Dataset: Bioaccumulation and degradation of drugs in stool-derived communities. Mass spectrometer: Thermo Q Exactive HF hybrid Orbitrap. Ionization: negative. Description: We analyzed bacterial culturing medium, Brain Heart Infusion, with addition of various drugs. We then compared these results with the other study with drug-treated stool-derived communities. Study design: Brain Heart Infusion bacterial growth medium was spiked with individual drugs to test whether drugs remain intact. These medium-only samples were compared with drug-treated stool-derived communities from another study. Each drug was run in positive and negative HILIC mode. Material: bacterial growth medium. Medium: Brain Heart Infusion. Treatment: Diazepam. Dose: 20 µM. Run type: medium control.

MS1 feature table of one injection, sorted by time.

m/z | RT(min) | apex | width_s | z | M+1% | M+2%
454.204 | 2.66 | 4.3e5 | 3 | - | - | -
232.932 | 2.66 | 4.3e5 | 5 | - | - | -
89.779 | 2.66 | 4.2e5 | 2 | - | - | -
89.781 | 2.66 | 4.1e5 | 2 | - | - | -
367.105 | 2.66 | 4.1e5 | 2 | - | - | -
376.137 | 2.66 | 3.9e5 | 2 | - | - | -
443.215 | 2.66 | 3.2e5 | 2 | - | - | -
573.268 | 2.66 | 3.2e5 | 3 | - | - | -
218.103 | 2.66 | 3.1e5 | 4 | - | - | -
393.151 | 2.66 | 3.0e5 | 2 | - | - | -
261.088 | 2.66 | 2.8e5 | 2 | - | - | -
438.235 | 2.66 | 2.6e5 | 2 | - | - | -
246.111 | 2.66 | 2.5e5 | 4 | - | - | -
476.237 | 2.66 | 2.3e5 | 3 | - | - | -
279.099 | 2.67 | 1.5e6 | 2 | - | - | -
504.148 | 2.67 | 1.4e6 | 2 | - | - | -
278.125 | 2.67 | 1.3e6 | 3 | - | - | -
196.072 | 2.67 | 1.1e6 | 2 | - | - | -
470.152 | 2.67 | 1.0e6 | 2 | - | - | -
330.077 | 2.67 | 1.0e6 | 2 | - | - | -
522.230 | 2.67 | 8.6e5 | 2 | - | - | -
284.136 | 2.67 | 7.5e5 | 2 | - | - | -
155.046 | 2.67 | 7.4e5 | 2 | - | - | -
130.050 | 2.67 | 6.7e5 | 3 | - | - | -
187.941 | 2.67 | 6.6e5 | 6 | - | - | -
338.136 | 2.67 | 6.5e5 | 2 | - | - | -
399.189 | 2.67 | 6.2e5 | 2 | - | - | -
371.266 | 2.67 | 5.9e5 | 3 | - | - | -
440.081 | 2.67 | 5.7e5 | 2 | - | - | -
284.044 | 2.67 | 5.4e5 | 2 | - | - | -
131.045 | 2.67 | 5.3e5 | 1 | - | - | -
498.231 | 2.67 | 4.7e5 | 2 | - | - | -
317.098 | 2.67 | 4.3e5 | 2 | - | - | -
417.199 | 2.67 | 4.2e5 | 7 | - | - | -
333.016 | 2.67 | 4.1e5 | 2 | - | - | -
431.215 | 2.67 | 3.9e5 | 3 | - | - | -
298.070 | 2.67 | 3.8e5 | 2 | - | - | -
351.087 | 2.67 | 3.7e5 | 2 | - | - | -
357.251 | 2.67 | 3.7e5 | 3 | - | - | -
283.152 | 2.67 | 3.6e5 | 2 | - | - | -
410.178 | 2.67 | 3.4e5 | 2 | - | - | -
272.089 | 2.67 | 3.2e5 | 2 | - | - | -
306.113 | 2.67 | 3.2e5 | 3 | - | - | -
486.257 | 2.67 | 3.0e5 | 3 | - | - | -
385.172 | 2.67 | 3.0e5 | 2 | - | - | -
335.110 | 2.67 | 3.0e5 | 2 | - | - | -
245.078 | 2.67 | 2.6e5 | 8 | - | - | -
243.018 | 2.67 | 2.6e5 | 3 | - | - | -
343.126 | 2.67 | 2.3e5 | 3 | - | - | -
490.252 | 2.67 | 2.3e5 | 2 | - | - | -
472.241 | 2.67 | 2.2e5 | 3 | - | - | -
354.105 | 2.67 | 1.9e5 | 4 | - | - | -
115.039 | 2.67 | 1.7e5 | 5 | - | - | -
345.104 | 2.68 | 1.5e6 | 2 | - | - | -
424.194 | 2.68 | 1.4e6 | 2 | 1 | 21 | -
315.168 | 2.68 | 1.4e6 | 6 | - | - | -
525.232 | 2.68 | 1.3e6 | 2 | - | - | -
560.240 | 2.68 | 1.0e6 | 2 | 1 | 36 | -
544.263 | 2.68 | 8.9e5 | 2 | - | - | -
484.216 | 2.68 | 5.6e5 | 2 | - | - | -
446.142 | 2.68 | 5.6e5 | 2 | - | - | -
422.142 | 2.68 | 4.7e5 | 1 | - | - | -
317.045 | 2.68 | 2.7e5 | 3 | - | - | -
313.115 | 2.68 | 2.3e5 | 3 | - | - | -
61.033 | 2.68 | 1.9e5 | 3 | - | - | -
503.200 | 2.68 | 1.7e5 | 5 | - | - | -
490.168 | 2.68 | 1.5e5 | 4 | - | - | -
263.071 | 2.68 | 1.1e6 | 2 | - | - | -
191.055 | 2.68 | 7.2e5 | 3 | - | - | -
226.120 | 2.68 | 2.9e5 | 3 | - | - | -
447.209 | 2.68 | 2.8e5 | 3 | - | - | -
269.137 | 2.68 | 2.8e5 | 2 | - | - | -
202.997 | 2.69 | 3.5e5 | 4 | - | - | -
458.226 | 2.69 | 2.5e5 | 3 | - | - | -
61.032 | 2.69 | 1.3e5 | 3 | - | - | -
484.242 | 2.70 | 1.4e6 | 2 | 1 | 31 | -
226.039 | 2.70 | 1.3e6 | 4 | - | - | -
526.216 | 2.70 | 1.1e6 | 2 | 1 | 27 | -
435.189 | 2.70 | 1.0e6 | 3 | 1 | 32 | -
87.008 | 2.70 | 9.8e5 | 4 | - | - | -
753.380 | 2.70 | 8.9e5 | 2 | 1 | 50 | -
289.141 | 2.70 | 3.8e5 | 4 | - | - | -
216.051 | 2.70 | 2.8e5 | 2 | - | - | -
190.999 | 2.70 | 2.8e5 | 3 | - | - | -
145.923 | 2.70 | 1.4e5 | 5 | - | - | -
170.990 | 2.71 | 1.6e6 | 2 | - | - | -
421.183 | 2.71 | 1.4e6 | 3 | - | - | -
72.008 | 2.71 | 8.5e5 | 2 | - | - | -
267.099 | 2.71 | 8.5e5 | 4 | 1 | 14 | -
298.114 | 2.71 | 8.3e5 | 2 | - | - | -
171.077 | 2.71 | 7.6e5 | 2 | - | - | -
259.091 | 2.71 | 7.0e5 | 2 | - | - | -
476.153 | 2.71 | 6.0e5 | 4 | - | - | -
186.038 | 2.71 | 5.6e5 | 3 | - | - | -
317.136 | 2.71 | 4.6e5 | 2 | - | - | -
119.047 | 2.71 | 3.7e5 | 2 | - | - | -
292.140 | 2.71 | 3.4e5 | 3 | - | - | -
574.273 | 2.71 | 3.3e5 | 4 | - | - | -
61.278 | 2.71 | 3.2e5 | 2 | - | - | -
155.975 | 2.71 | 3.0e5 | 2 | - | - | -
61.279 | 2.71 | 3.0e5 | 2 | - | - | -
396.054 | 2.71 | 2.9e5 | 2 | - | - | -
206.067 | 2.71 | 2.8e5 | 2 | - | - | -
201.099 | 2.71 | 2.8e5 | 2 | - | - | -
276.102 | 2.71 | 2.6e5 | 2 | - | - | -
389.205 | 2.71 | 2.3e5 | 5 | - | - | -
217.976 | 2.71 | 2.3e5 | 2 | - | - | -
200.056 | 2.71 | 2.3e5 | 9 | - | - | -
258.979 | 2.71 | 2.2e5 | 2 | - | - | -
185.006 | 2.71 | 1.9e5 | 3 | - | - | -
300.084 | 2.71 | 1.8e5 | 4 | - | - | -
542.164 | 2.71 | 1.8e5 | 2 | - | - | -
112.040 | 2.71 | 1.6e5 | 2 | - | - | -
402.200 | 2.71 | 1.4e5 | 5 | - | - | -
309.109 | 2.71 | 1.3e6 | 2 | - | - | -
256.130 | 2.71 | 1.2e6 | 2 | - | - | -
628.311 | 2.71 | 1.1e6 | 3 | 1 | 33 | -
182.057 | 2.71 | 8.0e5 | 2 | - | - | -
379.173 | 2.71 | 6.6e5 | 5 | - | - | -
140.966 | 2.71 | 5.9e5 | 2 | - | - | -
266.078 | 2.71 | 4.1e5 | 2 | - | - | -
459.210 | 2.71 | 3.8e5 | 4 | - | - | -
663.301 | 2.71 | 3.2e5 | 2 | - | - | -
313.152 | 2.71 | 2.8e5 | 2 | - | - | -
115.087 | 2.71 | 2.4e5 | 2 | - | - | -
260.114 | 2.71 | 2.3e5 | 3 | - | - | -
372.105 | 2.71 | 2.2e5 | 2 | - | - | -
380.146 | 2.71 | 2.1e5 | 4 | - | - | -
604.284 | 2.71 | 2.1e5 | 3 | - | - | -
275.144 | 2.71 | 1.9e5 | 2 | - | - | -
363.105 | 2.71 | 1.9e5 | 2 | - | - | -
180.066 | 2.71 | 1.6e5 | 6 | - | - | -
429.162 | 2.71 | 1.5e5 | 3 | - | - | -
358.173 | 2.71 | 1.4e5 | 3 | - | - | -
613.267 | 2.72 | 1.5e6 | 2 | 1 | 32 | -
369.043 | 2.72 | 1.2e6 | 2 | - | - | -
295.094 | 2.72 | 1.2e6 | 2 | - | - | -
294.110 | 2.72 | 3.4e5 | 2 | - | - | -
401.132 | 2.72 | 2.0e5 | 3 | - | - | -
238.002 | 2.72 | 1.9e5 | 2 | - | - | -
408.141 | 2.72 | 1.7e5 | 2 | - | - | -
811.422 | 2.73 | 8.8e5 | 2 | 1 | 45 | 19
288.120 | 2.73 | 8.3e5 | 2 | - | - | -
163.024 | 2.73 | 8.0e5 | 2 | - | - | -
385.137 | 2.73 | 6.9e5 | 2 | - | - | -
607.214 | 2.73 | 5.7e5 | 2 | 1 | 30 | -
569.294 | 2.73 | 5.2e5 | 2 | 1 | 25 | -
366.131 | 2.73 | 3.9e5 | 2 | - | - | -
660.311 | 2.73 | 3.4e5 | 3 | - | - | -
263.107 | 2.73 | 3.2e5 | 2 | - | - | -
426.065 | 2.73 | 3.0e5 | 2 | - | - | -
321.049 | 2.73 | 2.5e5 | 4 | - | - | -
357.178 | 2.73 | 2.0e5 | 5 | - | - | -
142.050 | 2.73 | 1.7e5 | 6 | - | - | -
303.029 | 2.73 | 1.7e5 | 2 | - | - | -
415.147 | 2.73 | 1.7e5 | 3 | - | - | -
134.894 | 2.73 | 1.5e5 | 3 | - | - | -
489.203 | 2.73 | 1.3e6 | 2 | - | - | -
422.178 | 2.73 | 6.9e5 | 2 | - | - | -
331.162 | 2.73 | 5.5e5 | 5 | - | - | -
866.392 | 2.73 | 4.4e5 | 2 | - | - | -
336.121 | 2.73 | 3.9e5 | 3 | - | - | -
456.210 | 2.73 | 3.3e5 | 3 | - | - | -
330.094 | 2.73 | 2.9e5 | 2 | - | - | -
470.189 | 2.73 | 2.7e5 | 4 | - | - | -
420.199 | 2.73 | 2.3e5 | 4 | - | - | -
355.162 | 2.73 | 2.2e5 | 2 | - | - | -
448.241 | 2.73 | 2.2e5 | 2 | - | - | -
173.056 | 2.73 | 1.9e5 | 4 | - | - | -
526.252 | 2.73 | 1.7e5 | 3 | - | - | -
386.059 | 2.73 | 1.7e5 | 3 | - | - | -
165.002 | 2.73 | 1.6e5 | 2 | - | - | -
440.189 | 2.73 | 1.5e5 | 2 | - | - | -
405.199 | 2.73 | 1.5e5 | 5 | - | - | -
513.268 | 2.73 | 1.5e5 | 5 | - | - | -
280.050 | 2.73 | 1.4e5 | 2 | - | - | -
543.279 | 2.74 | 1.4e6 | 2 | 1 | 27 | -
371.121 | 2.74 | 5.1e5 | 2 | - | - | -
374.119 | 2.74 | 4.0e5 | 2 | - | - | -
241.130 | 2.74 | 3.8e5 | 2 | - | - | -
188.056 | 2.74 | 3.6e5 | 3 | - | - | -
160.061 | 2.74 | 3.2e5 | 4 | - | - | -
514.252 | 2.74 | 2.6e5 | 3 | - | - | -
410.106 | 2.74 | 2.6e5 | 2 | - | - | -
530.247 | 2.74 | 2.5e5 | 2 | - | - | -
261.073 | 2.74 | 2.0e5 | 2 | - | - | -
314.136 | 2.74 | 2.0e5 | 3 | - | - | -
204.051 | 2.74 | 1.9e5 | 3 | - | - | -
213.088 | 2.74 | 1.9e5 | 5 | - | - | -
360.051 | 2.74 | 1.8e5 | 2 | - | - | -
383.059 | 2.74 | 1.7e5 | 2 | - | - | -
300.120 | 2.74 | 1.5e5 | 4 | - | - | -
413.069 | 2.75 | 1.3e6 | 2 | 1 | 16 | -
308.125 | 2.75 | 8.2e5 | 3 | 1 | 15 | -
317.098 | 2.75 | 7.7e5 | 3 | - | - | -
357.251 | 2.75 | 5.1e5 | 4 | - | - | -
361.173 | 2.75 | 3.2e5 | 3 | - | - | -
541.263 | 2.75 | 3.1e5 | 2 | - | - | -
216.099 | 2.75 | 3.1e5 | 5 | - | - | -
359.194 | 2.75 | 3.0e5 | 5 | - | - | -
